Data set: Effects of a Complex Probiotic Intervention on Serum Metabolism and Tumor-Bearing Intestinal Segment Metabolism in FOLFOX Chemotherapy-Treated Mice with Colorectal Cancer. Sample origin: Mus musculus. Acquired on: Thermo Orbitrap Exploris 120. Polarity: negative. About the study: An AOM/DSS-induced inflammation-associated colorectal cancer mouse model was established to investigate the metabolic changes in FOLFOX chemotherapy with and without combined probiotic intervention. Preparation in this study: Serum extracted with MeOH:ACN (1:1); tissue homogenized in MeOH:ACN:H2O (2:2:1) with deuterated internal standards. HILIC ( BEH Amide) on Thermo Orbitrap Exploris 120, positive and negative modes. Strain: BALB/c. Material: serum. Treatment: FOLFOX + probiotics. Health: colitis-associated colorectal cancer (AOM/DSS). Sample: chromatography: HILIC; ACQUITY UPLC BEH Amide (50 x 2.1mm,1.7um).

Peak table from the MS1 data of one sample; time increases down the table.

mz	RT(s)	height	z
843.656	141	1.7e5	1
841.641	141	1.3e5	-
509.274	141	1.2e5	-
253.049	141	1.0e5	-
137.024	141	9.3e4	-
194.045	141	7.9e4	-
282.987	141	5.6e4	-
298.962	141	5.1e4	-
308.088	141	4.4e4	-
83.025	141	3.8e4	-
476.181	141	3.4e4	-
205.028	141	5.6e5	1
410.199	141	3.0e5	1
525.268	141	1.1e5	-
252.978	141	9.4e4	-
510.091	141	7.7e4	-
353.929	141	7.6e4	-
268.952	141	7.4e4	-
415.196	141	5.4e4	-
182.988	141	4.8e4	-
379.211	141	4.7e4	-
175.035	141	4.5e4	-
381.227	141	3.0e4	-
253.020	141	3.0e4	-
277.072	142	5.7e5	1
269.175	142	1.6e5	1
276.076	142	1.4e5	-
307.083	142	1.1e5	-
227.103	142	8.7e4	-
267.159	142	5.8e4	-
345.137	142	4.5e4	-
249.095	142	3.5e4	-
158.938	142	3.2e4	-
141.016	143	1.6e6	-
815.625	143	1.2e5	-
412.215	143	1.1e5	1
261.123	143	6.6e4	-
223.169	143	4.8e4	-
521.237	144	3.3e5	1
116.972	144	3.5e4	-
